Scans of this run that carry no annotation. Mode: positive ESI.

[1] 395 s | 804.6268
184.073(19)
619.564(5)
649.521(4)
663.532(4)
746.568(100)

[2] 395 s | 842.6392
184.073(14)
784.584(100)
842.635(17)

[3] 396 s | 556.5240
60.045(2)
250.255(3)
253.272(2)
256.265(3)
264.267(10)
265.252(2)
265.273(5)
266.272(2)
282.283(8)
283.228(6)
284.231(13)
285.240(9)
287.250(3)
300.293(6)
310.244(2)
311.259(17)
312.264(23)
313.264(21)
318.306(3)
339.294(5)
340.294(7)
341.296(5)
508.503(2)
519.437(3)
520.449(4)
520.507(11)
521.447(53)
538.518(56)
539.453(4)
539.494(2)
556.530(100)

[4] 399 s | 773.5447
125.000(6)
184.074(100)
185.077(35)
771.105(11)

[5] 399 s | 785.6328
86.098(3)
125.001(8)
184.074(100)
184.964(3)
185.077(40)
783.070(15)

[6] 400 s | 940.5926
184.073(12)
746.570(100)
940.596(25)

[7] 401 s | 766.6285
339.290(6)
341.306(12)
625.516(100)

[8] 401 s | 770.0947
184.074(70)
185.079(6)
339.292(3)
341.306(10)
342.303(5)
601.523(6)
623.506(3)
625.517(27)
626.521(16)
627.524(18)
628.528(100)
629.532(25)
629.574(4)
697.459(3)
710.482(4)
734.566(15)
735.575(12)
736.581(10)
737.578(11)
747.497(4)
753.550(4)
755.571(4)
756.546(13)

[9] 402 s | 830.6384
184.074(17)
645.584(3)
772.583(100)
830.637(22)

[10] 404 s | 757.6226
184.073(38)
185.077(1)
552.505(2)
574.489(4)
614.520(3)
615.524(3)
616.527(14)
698.479(6)
734.565(2)
735.573(3)
736.576(3)
737.579(1)
757.613(100)

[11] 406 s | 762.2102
86.098(3)
125.000(6)
184.073(100)
185.076(35)
186.078(10)
760.146(4)

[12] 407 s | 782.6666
146.981(11)
184.073(43)
577.518(24)
599.499(70)
641.540(15)
723.493(100)
760.584(17)
761.588(29)
762.590(23)
763.593(8)
780.052(5)

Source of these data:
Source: Homo sapiens
Sample: strain: HepG2; material: cultured liver cells; method: positive mode QTOF
Dataset: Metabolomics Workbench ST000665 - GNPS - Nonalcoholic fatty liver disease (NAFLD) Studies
